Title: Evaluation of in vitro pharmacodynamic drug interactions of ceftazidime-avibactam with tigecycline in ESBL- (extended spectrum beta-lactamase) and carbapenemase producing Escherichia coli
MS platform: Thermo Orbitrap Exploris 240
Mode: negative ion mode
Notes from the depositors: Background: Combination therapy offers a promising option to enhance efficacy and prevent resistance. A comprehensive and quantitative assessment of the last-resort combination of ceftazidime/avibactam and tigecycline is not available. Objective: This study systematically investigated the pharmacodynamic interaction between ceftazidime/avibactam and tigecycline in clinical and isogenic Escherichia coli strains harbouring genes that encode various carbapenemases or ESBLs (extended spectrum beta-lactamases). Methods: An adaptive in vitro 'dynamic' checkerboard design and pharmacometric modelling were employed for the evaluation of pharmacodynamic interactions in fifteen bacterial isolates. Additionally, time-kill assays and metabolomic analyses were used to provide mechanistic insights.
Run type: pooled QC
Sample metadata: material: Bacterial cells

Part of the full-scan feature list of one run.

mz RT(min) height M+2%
252.9788 7.58 2.8e5 -
168.9144 7.58 1.9e5 -
96.9222 7.58 1.8e5 -
275.9354 7.58 1.5e5 -
170.9114 7.58 1.3e5 -
217.0300 7.58 1.2e5 -
324.9450 7.58 8.4e4 -
74.0248 7.58 7.2e4 -
330.9192 7.59 1.2e6 -
312.9086 7.59 9.2e5 44
172.9581 7.59 7.3e5 -
232.9249 7.59 4.5e5 -
278.9751 7.59 3.6e5 -
329.9229 7.59 3.0e5 -
166.9840 7.59 1.6e5 -
236.1056 7.59 1.2e5 -
440.9926 7.59 1.0e5 -
204.0879 7.59 9.0e4 -
287.9118 7.59 8.2e4 -
89.0245 7.60 8.8e5 -
286.9122 7.60 5.8e5 -
154.0578 7.60 5.2e5 -
209.9344 7.60 3.0e5 32
275.9818 7.60 2.5e5 -
217.0200 7.60 1.3e5 -
233.9244 7.60 8.5e4 -
217.0486 7.60 8.1e4 -
212.9288 7.60 7.8e4 -
164.8398 7.61 2.0e6 -
164.8363 7.61 5.9e5 -
288.9092 7.61 2.3e5 -
364.8900 7.61 7.4e4 -
224.0406 7.63 3.8e5 -
185.9277 7.63 1.4e5 -
223.0442 7.63 1.0e5 -
119.9472 7.63 8.6e4 -
166.8367 7.64 5.7e5 -
132.8680 7.64 5.4e5 -
171.8344 7.64 3.6e5 -
146.0461 7.64 1.8e5 -
170.8296 7.64 1.3e5 -
302.0179 7.64 1.3e5 -
173.8314 7.65 4.6e5 -
194.9061 7.65 2.5e5 -
185.9280 7.65 2.4e5 -
202.0265 7.65 1.7e5 -
167.8368 7.65 1.6e5 -
249.1266 7.65 1.4e5 -
201.8023 7.65 1.2e5 -
181.9530 7.65 1.1e5 -
164.8364 7.66 7.9e5 -
176.8264 7.66 5.8e5 -
156.9911 7.66 2.6e5 -
61.0182 7.67 1.8e6 -
156.0436 7.67 1.8e6 34
174.8292 7.67 1.7e6 -
255.8224 7.67 6.0e5 -
259.8164 7.67 1.9e5 -
169.8341 7.67 1.1e5 -
202.0292 7.67 1.0e5 -
189.8616 7.67 9.9e4 -
141.0172 7.68 1.0e6 -
217.0033 7.68 7.9e5 -
174.8274 7.68 7.1e5 -
257.8194 7.68 6.1e5 -
136.8634 7.68 1.7e5 -
235.9739 7.68 1.7e5 -
206.9748 7.68 1.6e5 -
170.8297 7.68 1.2e5 -
221.8427 7.68 9.1e4 -
186.9249 7.69 3.9e5 -
179.9558 7.69 2.3e5 -
180.0880 7.69 2.1e5 -
219.8456 7.69 1.2e5 -
161.9030 7.69 1.2e5 -
123.9023 7.69 7.3e4 -
156.9122 7.70 9.5e5 64
172.8322 7.70 5.6e5 -
60.0173 7.71 2.2e6 -
89.0245 7.71 7.9e5 -
203.0233 7.71 1.9e5 -
500.6580 7.71 7.7e4 -
201.0257 7.72 1.3e6 -
160.9063 7.72 1.2e5 -
174.8398 7.72 8.3e4 -
234.9760 7.72 7.7e4 -
136.8635 7.73 1.4e5 -
182.9330 7.74 1.3e5 -
170.8357 7.74 1.2e5 -
157.9104 7.74 1.0e5 -
172.8426 7.74 7.4e4 -
132.8681 7.75 5.6e5 -
164.8398 7.76 1.4e6 -
173.8314 7.76 1.8e5 -
300.9683 7.76 1.4e5 -
275.9818 7.76 8.2e4 -
336.8988 7.77 1.3e5 -
278.9751 7.77 1.2e5 -
199.9542 7.81 8.1e4 -
159.0665 7.84 1.4e5 -
145.0508 7.85 2.7e5 -
187.0978 7.86 3.3e5 -
129.0326 7.86 1.3e5 -
121.0329 7.86 1.0e5 -
215.1291 7.86 8.7e4 -
145.0621 7.86 7.5e4 -
73.0296 7.87 9.2e5 -
116.0355 7.87 3.9e5 11
131.0352 7.87 3.3e5 -
173.0821 7.87 2.7e5 -
70.9462 7.87 1.2e5 -
201.1135 7.87 9.2e4 -
105.0195 7.89 2.8e5 -
151.0264 7.89 1.6e5 -
155.9114 7.90 1.2e6 -
60.0173 7.90 9.1e5 -
133.0523 7.90 7.9e5 -
99.0089 7.90 1.6e5 -
102.0198 7.90 1.2e5 -
129.0195 7.90 1.1e5 -
197.9582 7.92 2.0e5 -
198.9546 7.93 7.5e5 -
164.8374 7.93 4.2e5 -
258.9212 7.94 4.3e5 -
276.9318 7.94 3.5e5 -
142.0512 7.94 1.1e5 -
257.9250 7.94 1.1e5 -
275.9355 7.94 1.0e5 -
147.0680 7.94 8.8e4 -
144.0305 7.94 8.5e4 -
330.9193 7.95 6.9e5 40
312.9086 7.95 5.1e5 43
329.9229 7.95 1.9e5 -
234.9313 7.95 9.4e4 -
185.0506 7.95 7.9e4 -
128.0375 7.95 7.2e4 -
210.9318 7.96 4.3e5 -
286.9123 7.96 2.8e5 -
88.0041 7.96 2.0e5 -
250.9818 7.96 1.9e5 -
311.9122 7.96 1.4e5 -
278.9751 7.96 1.1e5 -
252.9789 7.96 8.7e4 -
90.0189 7.96 8.0e4 -
122.0646 7.96 7.5e4 -
259.9209 7.96 7.3e4 -
60.0173 7.97 1.8e6 -
208.9348 7.97 1.2e6 -
141.0171 7.97 1.1e6 -
92.9281 7.97 1.0e6 -
276.9782 7.97 2.7e5 -
176.9812 7.97 2.4e5 54
269.2124 7.97 2.2e5 -
300.9682 7.97 1.9e5 -
215.0330 7.97 1.4e5 -
160.8439 7.97 1.3e5 -
288.9092 7.97 1.2e5 -
186.1138 7.97 1.1e5 -
169.8317 7.97 9.7e4 -
275.9818 7.97 7.6e4 -
194.9559 7.97 7.3e4 -
162.8426 7.98 1.8e6 -
164.8399 7.98 1.7e6 -
159.9057 7.98 1.6e6 7
134.8949 7.98 1.1e6 -
89.0245 7.98 9.9e5 -
167.8347 7.98 8.9e5 -
166.8352 7.98 6.3e5 -
166.8366 7.98 4.1e5 -
194.9061 7.98 2.9e5 -
161.8425 7.98 2.4e5 -
179.9558 7.98 2.4e5 40
134.8663 7.98 2.0e5 -
135.8950 7.98 1.3e5 -
187.0727 7.98 1.3e5 -
98.0249 7.98 1.2e5 -
146.0461 7.98 1.1e5 -
186.9249 7.99 6.1e5 -
75.0088 7.99 4.6e5 -
134.8650 7.99 4.1e5 -
136.8919 7.99 3.7e5 -
206.9747 7.99 2.4e5 16
192.9588 7.99 2.3e5 -
136.8634 7.99 1.8e5 -
87.0089 7.99 1.5e5 -
61.9873 7.99 1.3e5 -
183.9275 7.99 8.4e4 -
300.7492 7.99 8.0e4 -
213.8801 7.99 7.5e4 -
180.8599 7.99 7.5e4 -
60.0173 8.00 2.0e6 -
174.8292 8.00 1.3e6 -
195.8111 8.00 1.3e6 -
134.8948 8.00 1.2e6 -
164.8363 8.00 7.7e5 -
132.8680 8.00 7.2e5 -
174.8274 8.00 6.0e5 73
189.8616 8.00 1.9e5 -
167.8369 8.00 1.7e5 -
210.9465 8.00 1.2e5 -
